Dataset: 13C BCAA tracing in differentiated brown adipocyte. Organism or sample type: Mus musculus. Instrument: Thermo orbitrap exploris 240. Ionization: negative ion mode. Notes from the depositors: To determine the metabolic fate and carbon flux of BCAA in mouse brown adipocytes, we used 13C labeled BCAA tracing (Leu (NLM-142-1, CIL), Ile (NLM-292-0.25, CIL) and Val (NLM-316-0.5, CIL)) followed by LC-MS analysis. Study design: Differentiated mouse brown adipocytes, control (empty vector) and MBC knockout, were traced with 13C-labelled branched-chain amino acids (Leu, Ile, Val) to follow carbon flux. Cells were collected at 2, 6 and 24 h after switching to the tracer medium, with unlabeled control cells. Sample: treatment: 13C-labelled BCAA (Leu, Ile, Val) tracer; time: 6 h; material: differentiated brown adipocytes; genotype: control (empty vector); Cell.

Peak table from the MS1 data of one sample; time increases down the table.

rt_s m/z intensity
18 202.0788 1.0e7
22 202.0788 6.8e6
32 255.2330 1.7e7
32 283.2643 1.2e7
32 265.1480 4.4e6
32 473.2825 4.0e6
32 155.0018 3.4e6
32 351.2203 3.3e6
32 116.9286 2.6e6
32 379.2517 2.6e6
32 227.9973 1.5e6
32 397.2262 1.1e6
32 141.0169 3.3e6
32 485.2825 2.7e6
32 250.1449 1.4e6
33 339.1993 3.1e7
33 204.9465 1.7e6
33 325.1844 8.7e7
33 375.1727 2.0e6
33 407.1870 1.3e6
34 311.1688 7.5e7
34 281.0596 1.5e6
34 272.1195 1.3e6
34 393.1714 1.1e6
35 297.1532 3.9e7
35 287.1431 2.0e6
35 112.9857 2.9e6
36 339.2325 2.7e7
36 273.1273 2.1e7
36 359.0624 6.8e6
36 242.0130 5.6e6
36 761.4135 4.7e6
36 777.4085 4.3e6
36 155.0018 2.7e6
36 497.0767 2.0e6
36 734.3947 1.5e6
37 313.0787 1.2e7
37 205.1598 9.7e6
37 314.0778 2.3e6
37 367.2122 1.8e6
37 274.1253 1.8e6
37 373.0449 1.6e6
37 315.0756 1.4e6
38 170.9855 9.9e7
38 211.1129 6.1e6
38 355.2275 4.5e6
38 112.9881 3.4e6
38 423.0576 3.2e6
38 211.1340 2.0e6
38 210.0409 1.4e6
38 253.1446 1.3e6
39 434.2659 6.8e7
39 374.2445 4.6e7
39 437.2405 2.6e7
39 239.0598 2.5e7
39 158.0612 9.3e6
39 410.2214 7.8e6
39 223.0285 5.5e6
39 481.2022 4.2e6
39 240.0594 4.0e6
39 359.0472 1.7e6
40 259.1116 1.9e6
40 389.2907 1.2e6
40 82.9541 1.1e6
42 473.2181 3.7e7
42 165.0409 1.7e7
42 195.1391 7.4e6
42 225.0621 7.3e6
42 449.1738 4.4e6
42 146.9660 4.3e6
42 119.9761 3.6e6
42 429.2645 2.6e7
42 185.1547 5.2e6
42 135.0452 3.3e6
42 151.0401 3.1e6
42 164.9863 2.3e6
43 202.0788 3.1e8
43 255.2330 1.7e8
43 283.2644 6.0e7
43 171.1391 4.6e7
43 153.9817 3.2e7
43 281.2488 2.8e7
43 199.1705 2.8e7
43 227.2018 2.0e7
43 253.2175 2.0e7
43 241.2175 9.1e6
43 351.2205 6.4e6
43 213.1860 5.4e6
43 490.3023 4.3e6
43 225.1861 3.8e6
43 269.2487 3.6e6
43 196.0252 3.1e6
43 80.9652 2.7e6
43 379.2519 2.6e6
43 241.1447 2.4e6
43 121.0296 2.0e6
43 337.2363 1.4e6
43 297.2437 1.2e6
43 197.1549 1.2e6
44 293.1760 1.9e7
44 356.1711 7.6e6
45 209.9491 1.3e7
45 146.9660 7.8e6
45 204.9643 5.0e6
45 141.0170 4.4e6
45 182.0459 2.5e6
45 201.0257 1.5e6
45 231.9436 1.4e6
45 217.0031 1.3e6
45 316.9213 1.1e6
46 157.1234 1.0e7
46 129.0557 2.6e6
47 190.9487 1.2e6
47 163.0401 1.1e6
48 202.9673 8.3e6
48 141.0170 2.7e6
48 155.0018 2.2e6
48 204.9812 1.8e6
49 153.9816 6.1e6
49 217.0790 2.3e6
52 129.0559 2.1e7
52 255.2331 1.1e7
52 220.0535 1.8e6
52 135.0723 1.7e6
52 253.2174 1.1e6
53 293.1412 2.8e6
53 192.9457 2.4e6
54 129.0559 2.4e7
54 112.9879 2.2e6
54 227.2018 2.0e6
55 115.0038 2.0e6
56 199.1705 6.6e6
56 130.0592 1.6e6
57 135.0759 2.9e8
57 134.0727 1.5e7
57 112.9551 1.2e6
58 143.1078 1.1e6
59 171.1391 2.6e6
60 135.0759 2.7e8
60 129.0559 2.5e7
61 347.0163 2.2e6
61 157.1234 4.9e6
61 202.0829 2.2e6
62 146.9588 5.9e6
64 122.9759 1.3e7
64 112.9877 1.5e6
65 144.9618 1.3e7
65 275.9264 1.2e6
66 146.9589 8.3e6
66 129.0195 1.8e6
67 400.8922 2.9e6
67 378.9102 2.4e6
67 188.9469 1.5e6
67 188.9572 1.4e6
68 120.0569 8.0e6
68 202.0850 1.8e6
68 402.8892 3.9e6
68 115.0401 1.5e6
68 80.9168 1.3e6
68 284.9397 1.1e6
69 202.0788 2.3e8
69 188.9516 1.9e8
69 120.0569 2.6e7
69 192.9457 2.1e7
69 146.9589 9.4e6
69 380.9072 3.0e6
69 209.9492 1.6e6
71 78.9189 1.0e7
71 235.0824 2.5e6
72 80.9169 1.1e7
72 188.9555 2.7e6
72 188.9581 1.4e6
73 78.9189 8.8e6
75 122.9758 2.0e7
75 293.1761 4.6e6
76 135.0759 2.2e8
76 120.0569 8.6e7
76 129.0558 2.0e7
76 115.0402 6.9e6
76 119.0536 3.2e6
76 356.1711 1.9e6
79 135.0759 2.2e8
79 122.9758 2.3e7
79 276.1454 5.1e6
79 217.0790 1.5e6
80 146.9660 3.4e6
81 223.0824 6.7e6
81 202.9673 3.6e6
82 129.0558 1.9e7
82 293.1411 1.2e6
82 220.0535 1.1e6
83 202.9673 3.6e6
84 122.9758 2.5e7
84 115.0402 5.9e6
85 223.0824 9.2e6
85 204.9643 2.3e6
85 141.0170 1.3e6
85 115.0765 1.2e6
87 119.0536 3.3e6
88 144.9618 7.2e6
88 141.0170 1.4e6
89 120.0569 9.8e7
89 115.0402 7.8e6
89 146.9589 5.1e6
89 146.9660 3.0e6
89 140.9864 1.2e6
90 188.9461 1.1e6
91 120.0569 9.9e7
91 119.0536 3.9e6
91 202.0727 1.4e6
93 148.9559 1.1e6
95 189.9550 1.0e7
95 144.9618 1.0e7
95 402.8892 3.1e6
95 380.9073 2.0e6
95 207.9534 1.9e6
95 188.9471 1.1e6
96 202.0851 1.3e6
96 202.0735 1.2e6
96 400.8922 2.5e6
97 188.9552 2.1e6
97 190.9519 1.2e6
98 120.0569 9.3e7
98 170.9969 6.0e6
98 146.9660 3.0e6
99 273.9294 1.9e6
99 404.8863 1.5e6
100 378.9102 1.4e6
100 202.0737 1.2e6
100 193.9491 1.1e6
101 146.9589 6.7e6
102 133.0507 1.2e6
103 122.9758 1.8e7
103 155.0018 1.2e6
103 270.9549 1.6e6
103 366.9990 1.4e6
104 207.9534 1.4e6
104 272.9519 1.1e6
105 133.0507 1.6e6
108 122.9758 1.5e7
109 141.0170 2.6e6
110 166.0510 3.3e6
110 155.0018 1.7e6
110 87.0088 1.3e6
112 120.0570 3.5e6
117 304.0789 1.1e6
118 141.0170 3.0e6
118 131.0350 1.5e6
118 122.9758 1.6e7
118 89.0244 2.5e6
118 213.0173 1.9e6
118 165.0557 1.8e6
118 193.0718 1.4e6
118 277.0598 1.2e6
119 122.9758 1.6e7
119 190.9487 1.7e6
119 149.0456 1.2e6
120 151.0612 4.9e7
120 172.9579 8.8e6
120 166.0510 3.7e6
120 157.0870 2.9e6
120 356.1030 2.8e6
120 188.9516 2.7e6
120 301.1043 2.6e6
120 232.9248 2.6e6
120 210.9736 2.2e6
120 154.9474 1.5e6
120 267.1087 1.3e6
120 314.9281 1.1e6
120 135.0452 1.1e6
121 111.0201 4.6e6
121 91.0401 4.4e6
121 241.0831 4.1e6
121 131.0351 2.5e6
121 242.1763 1.7e6
121 232.9791 1.3e6
121 193.0537 1.2e6
121 116.9286 1.2e6
122 191.0733 1.2e7
122 190.0770 3.0e6
122 113.0245 2.7e6
122 155.0018 2.6e6
122 87.0088 2.2e6
122 293.1761 1.1e6
123 254.9612 1.6e6
123 283.2644 1.6e6
123 211.0280 1.2e6
123 141.0171 1.8e6
124 148.0616 1.1e6
125 151.0612 5.2e7
125 91.0401 5.4e6
125 132.9963 1.8e6
125 75.0088 1.3e6
125 140.9864 1.1e6
126 111.0201 5.5e6
126 225.0437 4.6e6
126 71.0139 1.2e6
127 89.0244 4.8e6
127 112.9857 1.7e6
127 193.0538 1.7e6
128 91.0401 5.4e6
128 255.2331 2.6e6
128 177.0405 1.8e6
128 75.0088 1.4e6
130 172.9579 7.6e6
130 179.0350 3.3e6
130 87.0088 2.2e6
131 170.9969 5.9e6
131 210.9736 1.8e6
133 121.0296 4.9e6
133 213.0173 1.7e6
135 170.9969 4.2e7
137 121.0296 4.9e6
137 113.0247 1.3e6
139 263.0442 2.0e6
140 227.0674 3.8e6
140 287.0887 1.9e6
141 122.9758 8.0e6
141 290.0632 1.9e6
143 137.9867 3.2e6
143 141.0170 2.7e6
143 146.9660 1.6e6
143 112.9879 1.6e6
144 121.0296 4.8e6
146 121.0296 4.8e6
146 137.9867 4.5e6
146 87.0088 2.8e6
146 141.0170 2.7e6
148 155.0018 1.9e6
148 183.0437 3.8e6
149 87.0087 1.3e7
150 87.0087 2.3e7
152 87.0087 9.3e7
152 146.9660 2.1e6
152 112.9879 1.7e6
153 87.0087 1.3e8
157 87.0088 2.7e8
158 202.0788 1.4e8
158 146.9660 2.3e6
158 179.0351 2.0e6
158 87.0087 2.9e8
158 171.9864 1.5e6
158 137.0915 1.2e6
159 197.0069 7.2e6
159 222.9643 1.5e6
159 121.0297 1.5e6
160 112.9878 1.5e6
161 137.9867 9.6e6
163 87.0087 2.3e8
163 183.0437 2.0e6
163 137.0916 1.3e6
164 169.0119 1.4e6
165 87.0087 2.2e8
167 209.9491 1.6e6
167 141.0170 1.3e6
168 155.0018 1.5e6
169 87.0088 2.1e8
172 265.0567 2.5e6
172 169.0119 1.5e6
173 87.0088 1.5e8
175 87.0087 1.7e8
175 333.0918 2.3e6
177 169.0118 1.4e6
178 87.0087 6.7e7
178 197.0317 3.2e6
178 155.0018 2.1e6
178 255.1087 1.1e7
178 231.0642 1.5e6
179 141.0174 2.9e6
180 151.0613 4.3e6
181 76.0396 1.2e6
182 163.0612 3.4e6
182 195.0875 3.4e6
182 146.9660 2.2e6
183 141.0176 3.4e6
185 141.0170 3.3e6
185 146.9660 2.4e6
186 155.0018 2.7e6
187 141.0176 3.1e6
189 151.0613 4.0e6
189 146.9660 2.5e6
189 124.9915 1.4e6
190 217.0031 1.2e6
194 92.9280 2.8e6
194 94.9251 1.2e6
194 119.9470 1.2e6
195 209.9491 6.1e6
196 213.0172 3.9e6
196 94.9251 2.4e6
196 199.0380 1.7e6
196 182.9301 1.6e6
199 306.0581 2.4e6
200 279.0390 3.2e7
200 243.0623 2.4e6
201 203.0822 7.5e6
202 201.0537 5.3e6
203 343.0884 7.8e6
203 307.1124 6.8e6
203 151.0613 1.8e6
203 70.9461 1.7e6
